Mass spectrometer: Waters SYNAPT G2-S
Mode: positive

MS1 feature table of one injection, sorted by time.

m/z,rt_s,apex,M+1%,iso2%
793.655,511,2.3e2,-,-
317.078,511,2.2e2,-,-
355.064,512,4.5e2,-,-
530.519,512,2.5e2,-,-
570.447,512,2.5e2,-,-
506.270,513,2.8e2,-,-
166.083,513,2.7e2,-,-
517.162,513,2.2e2,-,-
526.421,514,3.1e2,-,-
288.086,514,2.8e2,-,-
182.189,515,3.8e2,-,-
666.574,516,4.1e2,-,-
393.243,516,2.8e2,-,-
763.202,516,2.8e2,-,-
439.164,518,4.2e2,-,-
363.159,518,2.6e2,-,-
276.105,518,2.4e2,-,-
447.129,518,2.3e2,-,-
376.095,519,5.0e2,-,-
600.455,519,3.0e2,-,-
693.597,519,2.8e2,-,-
431.156,519,2.8e2,-,-
316.081,519,2.6e2,-,-
831.293,519,2.5e2,-,-
516.535,519,2.5e2,-,-
355.068,520,4.6e2,-,-
305.038,520,4.6e2,-,-
355.362,520,3.0e2,-,-
570.447,520,2.7e2,-,-
324.179,520,2.6e2,-,-
122.079,520,2.5e2,-,-
439.171,520,2.1e2,-,-
403.089,520,2.1e2,-,-
468.382,521,2.2e2,-,-
414.161,522,3.0e2,-,-
213.071,522,2.4e2,-,-
536.157,523,4.9e2,-,-
350.105,523,4.1e2,-,-
800.240,523,2.7e2,-,-
417.102,523,2.2e2,-,-
310.161,524,4.5e2,-,-
800.229,524,2.6e2,-,-
376.100,524,2.3e2,-,-
348.319,525,5.1e2,-,-
344.108,525,3.6e2,-,-
487.146,525,3.6e2,-,-
229.045,525,3.2e2,-,-
170.127,525,3.1e2,-,-
488.501,525,2.9e2,-,-
186.103,525,2.6e2,-,-
212.234,526,4.1e2,-,-
319.125,526,2.3e2,-,-
778.643,526,2.3e2,-,-
418.239,526,2.1e2,-,-
473.125,527,4.3e2,-,-
401.209,527,3.1e2,-,-
229.049,527,2.6e2,-,-
300.108,527,2.5e2,-,-
691.594,527,2.3e2,-,-
424.193,527,2.2e2,-,-
366.404,527,2.1e2,-,-
360.122,528,3.9e2,-,-
299.146,528,2.5e2,-,-
194.076,529,5.1e2,-,-
762.215,529,4.5e2,-,-
376.352,529,2.5e2,-,-
186.072,530,3.1e2,-,-
517.163,530,2.6e2,-,-
729.282,530,2.3e2,-,-
332.186,530,2.3e2,-,-
258.073,530,2.2e2,-,-
612.162,531,3.6e2,-,-
666.569,531,3.3e2,-,-
316.084,531,3.2e2,-,-
779.137,531,3.1e2,-,-
282.089,531,2.7e2,-,-
361.114,531,2.6e2,-,-
144.099,531,2.6e2,-,-
266.116,531,2.5e2,-,-
659.224,531,2.4e2,-,-
402.118,531,2.4e2,-,-
302.099,532,5.3e2,-,-
389.389,532,2.5e2,-,-
261.073,532,2.3e2,-,-
415.031,534,3.0e2,-,-
210.109,534,2.4e2,-,-
461.198,534,2.2e2,-,-
149.023,535,4.4e2,-,-
132.100,535,3.6e2,-,-
570.588,537,2.7e2,-,-
350.108,538,3.3e2,-,-
318.073,538,2.9e2,-,-
744.551,538,2.3e2,-,-
247.036,539,3.2e2,-,-
186.069,539,2.7e2,-,-
691.588,540,5.2e2,-,-
209.150,540,5.1e2,-,-
334.132,540,4.4e2,-,-
537.158,540,2.8e2,-,-
352.121,540,2.5e2,-,-
